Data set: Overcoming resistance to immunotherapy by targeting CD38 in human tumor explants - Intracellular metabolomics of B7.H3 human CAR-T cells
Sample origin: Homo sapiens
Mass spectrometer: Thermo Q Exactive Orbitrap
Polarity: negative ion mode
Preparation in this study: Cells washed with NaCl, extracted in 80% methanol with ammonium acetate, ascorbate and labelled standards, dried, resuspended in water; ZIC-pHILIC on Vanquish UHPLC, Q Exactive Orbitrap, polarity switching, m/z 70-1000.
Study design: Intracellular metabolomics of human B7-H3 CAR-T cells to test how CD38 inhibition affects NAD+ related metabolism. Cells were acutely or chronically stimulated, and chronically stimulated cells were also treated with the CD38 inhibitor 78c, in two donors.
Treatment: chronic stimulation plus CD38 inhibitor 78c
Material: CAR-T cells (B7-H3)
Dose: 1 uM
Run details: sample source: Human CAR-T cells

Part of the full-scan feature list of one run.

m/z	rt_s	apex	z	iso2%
231.062	470	4.4e5	-	-
209.030	470	4.3e5	-	-
390.981	470	3.7e5	-	-
425.057	470	3.2e5	-	-
127.040	470	2.3e5	-	-
125.900	470	1.8e5	-	-
105.936	470	1.8e5	-	-
337.004	470	1.6e5	-	-
364.052	471	5.8e5	1	-
414.981	471	2.4e5	-	-
293.068	473	3.1e5	-	-
382.062	474	1.2e6	-	-
381.078	474	1.1e6	-	-
364.000	474	6.7e5	-	-
294.009	474	5.9e5	-	-
572.078	474	4.1e5	-	-
336.898	474	2.8e5	-	-
365.072	474	2.3e5	-	-
80.965	474	2.1e5	-	-
427.035	474	1.9e5	-	-
370.990	474	1.6e5	-	-
323.061	475	1.3e6	-	-
317.051	475	9.2e5	1	-
468.103	475	8.9e5	-	-
131.018	475	5.6e5	-	-
571.075	475	5.2e5	-	-
573.074	475	4.8e5	-	-
387.056	475	4.0e5	-	-
262.056	475	3.9e5	-	-
157.014	475	2.8e5	-	-
197.009	475	2.6e5	-	-
404.064	475	2.5e5	-	-
290.051	475	2.3e5	-	-
257.030	476	9.2e5	-	-
616.087	476	3.6e5	-	-
87.020	476	2.6e5	-	-
371.986	477	5.7e5	1	-
377.072	477	5.3e5	1	50
405.031	477	3.5e5	-	-
234.061	477	3.4e5	-	-
213.051	477	1.8e5	-	-
293.013	477	1.7e5	-	-
322.077	478	5.4e5	1	-
305.000	478	3.6e5	-	-
411.068	478	3.3e5	1	-
126.998	478	3.2e5	-	-
370.099	478	2.4e5	-	-
170.985	478	2.2e5	-	-
204.051	478	1.7e5	-	-
378.085	480	2.4e5	-	-
191.989	480	2.0e5	-	-
425.083	480	1.8e5	-	-
283.029	481	3.3e5	-	-
167.970	481	2.0e5	-	-
405.067	481	1.8e5	-	-
151.996	482	9.7e5	-	-
144.030	482	5.1e5	-	-
168.030	482	1.6e5	-	-
363.020	483	1.0e6	1	-
200.104	483	4.6e5	-	-
121.040	483	2.5e5	-	-
242.961	483	2.0e5	-	-
153.067	484	1.4e6	1	-
361.005	484	5.3e5	-	-
127.010	484	2.0e5	-	-
293.051	485	1.3e6	1	-
255.062	485	1.2e6	1	-
123.056	485	8.7e5	-	-
390.048	485	2.4e5	-	-
415.051	485	1.9e5	-	-
409.025	486	1.4e6	1	-
218.030	486	7.1e5	-	-
487.002	486	5.0e5	1	-
183.077	486	4.2e5	-	-
389.073	486	4.1e5	-	-
164.056	486	3.9e5	-	-
273.024	486	3.2e5	-	-
275.998	486	2.0e5	-	-
331.047	488	1.5e6	1	-
243.050	488	8.8e5	1	-
96.977	488	6.8e5	-	-
319.067	488	3.9e5	-	-
163.113	488	3.6e5	-	-
486.005	488	1.7e5	-	-
127.999	489	4.5e5	-	-
408.028	489	3.7e5	-	-
417.010	489	2.9e5	-	-
330.051	489	2.6e5	-	-
351.073	490	1.0e6	1	-
336.074	490	7.4e5	-	-
230.066	490	3.0e5	-	-
243.061	490	2.5e5	-	-
250.986	490	2.3e5	-	-
204.998	490	2.2e5	-	-
335.077	490	1.7e5	-	-
313.020	491	7.2e5	1	-
440.963	491	6.5e5	1	17
518.940	491	3.1e5	1	-
350.078	491	2.3e5	-	-
204.014	491	2.1e5	-	-
407.083	491	2.0e5	-	-
194.905	492	3.8e5	-	-
380.064	492	3.6e5	-	-
375.056	492	2.3e5	-	-
458.041	492	2.1e5	-	-
272.882	492	1.8e5	-	-
439.966	492	1.7e5	-	-
116.983	493	6.5e5	-	-
343.979	493	5.1e5	-	-
361.057	493	5.0e5	-	-
290.087	493	5.0e5	-	-
361.990	493	4.7e5	-	-
433.079	493	3.2e5	-	-
386.034	493	2.6e5	-	-
273.061	493	2.5e5	-	-
431.046	493	2.0e5	-	-
378.997	493	1.7e5	-	-
477.068	495	5.0e5	-	-
376.049	495	4.9e5	1	45
173.081	495	4.4e5	-	-
175.013	495	2.3e5	-	-
353.035	495	1.8e5	-	-
164.038	495	1.7e5	-	-
362.986	496	1.5e6	1	8
355.051	496	1.0e6	-	-
344.030	496	7.1e5	-	-
381.048	496	6.3e5	-	-
170.052	496	5.4e5	-	-
422.953	496	3.1e5	-	-
321.027	496	2.5e5	-	-
336.989	496	2.5e5	-	-
380.051	496	1.7e5	-	-
413.019	497	2.4e5	-	-
428.094	497	1.9e5	-	-
414.967	497	1.7e5	-	-
359.023	498	4.9e5	-	-
372.073	498	2.9e5	-	-
304.035	498	1.8e5	-	-
373.069	499	1.1e6	1	-
365.083	499	8.4e5	-	-
351.037	499	6.1e5	-	-
362.041	499	5.8e5	-	-
353.089	499	5.7e5	-	-
294.082	499	4.0e5	-	-
100.988	499	3.4e5	-	-
431.030	499	2.5e5	-	-
185.009	499	2.3e5	-	-
275.021	499	1.8e5	-	-
332.042	500	5.6e5	-	-
335.026	500	5.5e5	-	-
335.063	500	5.3e5	-	-
245.077	500	3.4e5	-	-
333.027	500	3.2e5	-	-
80.012	500	2.6e5	-	-
185.056	500	2.6e5	-	-
167.021	500	1.7e5	-	-
83.762	500	1.7e5	-	-
181.071	502	1.2e6	-	-
247.062	502	3.4e5	-	-
345.074	503	3.1e5	-	-
231.031	503	2.5e5	-	-
95.980	504	1.1e6	-	-
128.983	504	1.0e6	-	-
245.042	504	9.0e5	-	-
178.815	504	3.1e5	-	-
346.991	504	2.6e5	-	-
293.068	505	1.0e6	-	-
212.056	505	1.0e6	-	-
154.998	505	9.5e5	-	-
371.028	505	4.4e5	-	-
292.072	505	2.5e5	-	-
91.739	505	2.5e5	-	-
93.034	505	2.4e5	-	-
163.032	506	1.3e6	-	-
163.017	506	1.1e6	-	-
135.023	506	9.4e5	-	-
157.011	506	8.0e5	-	-
161.026	506	7.5e5	-	-
343.033	506	6.8e5	-	-
191.056	506	5.4e5	-	-
219.175	506	4.6e5	-	-
91.022	506	4.2e5	-	-
418.995	506	4.1e5	-	-
325.094	506	2.3e5	-	-
369.013	507	1.0e6	-	-
293.049	507	1.0e6	-	-
279.039	507	7.7e5	-	-
535.052	507	3.8e5	-	-
537.067	507	3.8e5	-	-
353.070	507	2.5e5	-	-
78.919	507	2.0e5	-	-
192.988	508	9.3e5	-	-
334.991	508	6.9e5	-	-
194.996	508	3.0e5	-	-
101.004	508	2.8e5	-	-
73.029	508	2.2e5	-	-
199.805	510	1.2e6	-	-
254.078	510	6.4e5	-	-
136.863	510	6.1e5	-	-
365.013	510	3.9e5	-	-
194.985	510	3.7e5	-	-
507.057	510	3.1e5	-	-
201.802	510	3.1e5	-	-
301.077	510	3.0e5	-	-
162.969	510	2.6e5	-	-
85.010	510	2.2e5	-	-
163.018	511	1.3e6	-	-
304.048	511	5.6e5	-	-
136.891	512	8.3e5	-	-
220.983	512	8.1e5	-	-
203.036	512	7.7e5	-	-
290.056	512	5.8e5	-	-
76.763	512	4.4e5	-	-
325.057	512	4.3e5	-	-
164.836	512	4.2e5	-	-
198.040	512	2.9e5	-	-
355.051	513	1.3e6	-	-
386.089	513	1.2e6	-	-
383.026	513	8.6e5	-	-
247.026	513	7.0e5	-	-
105.008	513	5.0e5	-	-
451.070	513	4.3e5	-	-
382.029	513	3.9e5	-	-
413.037	513	3.5e5	-	-
347.042	513	3.5e5	-	-
315.056	513	2.4e5	-	-
185.009	514	1.4e6	-	-
305.032	514	1.4e6	-	-
104.007	514	1.4e6	-	-
411.021	514	1.2e6	-	-
281.050	514	1.2e6	-	-
353.053	514	9.9e5	-	-
414.084	514	7.8e5	-	-
343.051	514	7.2e5	-	-
248.054	514	4.1e5	-	-
83.025	514	4.1e5	-	-
298.020	514	3.8e5	-	-
315.984	514	3.7e5	-	-
288.040	514	3.4e5	-	-
304.035	514	3.3e5	-	-
203.019	514	3.1e5	-	-
113.024	514	2.7e5	-	-
316.980	515	1.4e6	-	-
238.007	515	1.4e6	-	-
323.042	515	1.2e6	-	-
345.026	515	1.1e6	-	-
362.986	515	1.1e6	-	-
391.069	515	8.0e5	-	-
124.988	515	6.1e5	-	-
354.067	515	6.1e5	-	-
363.073	515	5.3e5	-	-
213.051	515	5.1e5	-	-
319.047	515	4.9e5	-	-
263.040	515	4.7e5	-	-
331.067	515	4.0e5	-	-
241.035	515	3.9e5	-	-
257.030	515	3.8e5	-	-
170.046	515	3.5e5	-	-
302.051	515	2.9e5	-	-
333.062	517	1.3e6	-	-
279.071	517	1.2e6	-	-
351.073	517	1.1e6	-	-
200.020	517	1.1e6	-	-
290.068	517	8.9e5	-	-
159.030	517	8.6e5	-	-
189.021	517	8.4e5	-	-
343.979	517	7.5e5	-	-
333.026	517	7.2e5	-	-
138.019	517	5.8e5	-	-
323.079	517	5.4e5	-	-
184.985	517	5.1e5	-	-
150.886	517	4.5e5	-	-
216.051	517	4.2e5	-	-
126.019	517	3.5e5	-	-
323.025	517	3.2e5	-	-
185.056	517	2.9e5	-	-
318.063	518	1.2e6	-	-
100.040	518	1.1e6	-	-
261.072	518	1.0e6	-	-
262.056	518	8.1e5	-	-
350.041	518	7.4e5	-	-
158.993	518	5.6e5	-	-
364.069	518	5.3e5	-	-
216.009	518	3.5e5	-	-
229.035	518	2.9e5	-	-
247.994	519	1.1e6	-	-
112.988	519	8.8e5	-	-
156.030	519	8.3e5	-	-
246.056	519	7.4e5	-	-
248.077	519	6.9e5	-	-
190.026	519	6.7e5	-	-
316.035	519	6.6e5	-	-
268.800	519	6.0e5	-	-
270.797	519	5.3e5	-	-
249.991	519	4.0e5	-	-
266.803	519	3.6e5	-	-
110.899	519	3.1e5	-	-
146.866	519	3.1e5	-	-
198.982	520	1.2e6	-	-
216.031	520	1.1e6	-	-
317.062	520	7.7e5	-	-
241.046	520	7.5e5	-	-
344.042	520	6.5e5	-	-
319.078	520	5.5e5	-	-
227.067	520	5.0e5	-	-
97.973	520	4.3e5	-	-
198.021	520	4.2e5	-	-
346.058	520	3.9e5	-	-
381.078	521	1.1e6	-	-
337.040	521	1.1e6	-	-
326.965	521	9.8e5	-	-
371.986	521	9.7e5	-	-
362.041	521	8.4e5	-	-
217.082	521	7.8e5	-	-
178.975	521	7.7e5	-	-
214.012	521	5.5e5	-	-
389.063	521	5.2e5	-	-
196.064	521	3.3e5	-	-
293.012	522	1.2e6	-	-
172.025	522	6.0e5	-	-
364.041	522	5.5e5	-	-
108.902	522	4.7e5	-	-
191.032	522	3.7e5	-	-
130.957	522	3.5e5	-	-
145.059	523	1.2e6	-	-
389.052	523	6.0e5	-	-
83.014	523	5.8e5	-	-
116.035	523	5.6e5	-	-
112.999	523	4.2e5	-	-
98.974	523	3.8e5	-	-
356.038	523	3.7e5	-	-
304.067	523	3.1e5	-	-
73.029	523	3.0e5	-	-
200.104	523	3.0e5	-	-
128.982	523	2.4e5	-	-
439.024	523	2.3e5	-	-
72.943	525	1.4e6	-	-
190.044	525	7.2e5	-	-
273.072	525	6.8e5	-	-
112.988	525	6.7e5	-	-
285.955	525	5.8e5	-	-
183.006	525	5.6e5	-	-
74.940	525	4.5e5	-	-
102.019	525	3.7e5	-	-
236.987	525	1.8e5	-	-
70.946	526	8.9e5	-	-
283.958	526	7.8e5	-	-
142.973	526	4.5e5	-	-
131.035	526	4.1e5	-	-
248.987	526	4.1e5	-	-
140.976	526	3.5e5	-	-
270.898	526	2.1e5	-	-
390.036	527	5.5e5	-	-
130.957	527	5.1e5	-	-
132.886	527	4.4e5	-	-
86.025	527	4.1e5	-	-
286.028	527	2.8e5	-	-
450.947	527	1.8e5	-	-
84.009	528	1.0e6	-	-
254.938	528	8.6e5	-	-
311.911	528	5.1e5	-	-
364.889	528	5.0e5	-	-
164.056	528	5.0e5	-	-
251.945	528	4.7e5	-	-
287.911	528	4.3e5	-	-
233.924	528	4.0e5	-	-
250.007	528	3.5e5	-	-
253.941	528	3.4e5	-	-
236.927	528	3.2e5	-	-
335.902	528	1.9e5	-	-
251.003	529	1.3e6	-	-
197.957	529	1.2e6	-	-
162.842	529	1.1e6	-	-
164.839	529	9.6e5	-	-
159.845	529	9.1e5	-	-
372.970	529	8.8e5	-	-
234.930	529	7.5e5	-	-
130.889	529	7.5e5	-	-
161.842	529	7.4e5	-	-
154.947	529	6.2e5	-	-
162.040	529	6.2e5	-	-
201.046	529	5.8e5	-	-
211.931	529	5.7e5	-	-
268.901	529	5.3e5	-	-
336.898	529	5.1e5	-	-
199.953	529	4.6e5	-	-
267.045	529	4.1e5	-	-
321.003	529	4.1e5	-	-
163.839	529	3.8e5	-	-
271.070	529	3.7e5	-	-
166.835	529	3.7e5	-	-
169.098	529	3.2e5	-	-
259.920	529	3.1e5	-	-
234.921	529	3.1e5	-	-
310.970	529	3.0e5	-	-
173.957	529	2.6e5	-	-
258.061	529	2.6e5	-	-
152.884	529	2.6e5	-	-
272.088	529	2.4e5	-	-
330.059	529	2.4e5	-	-
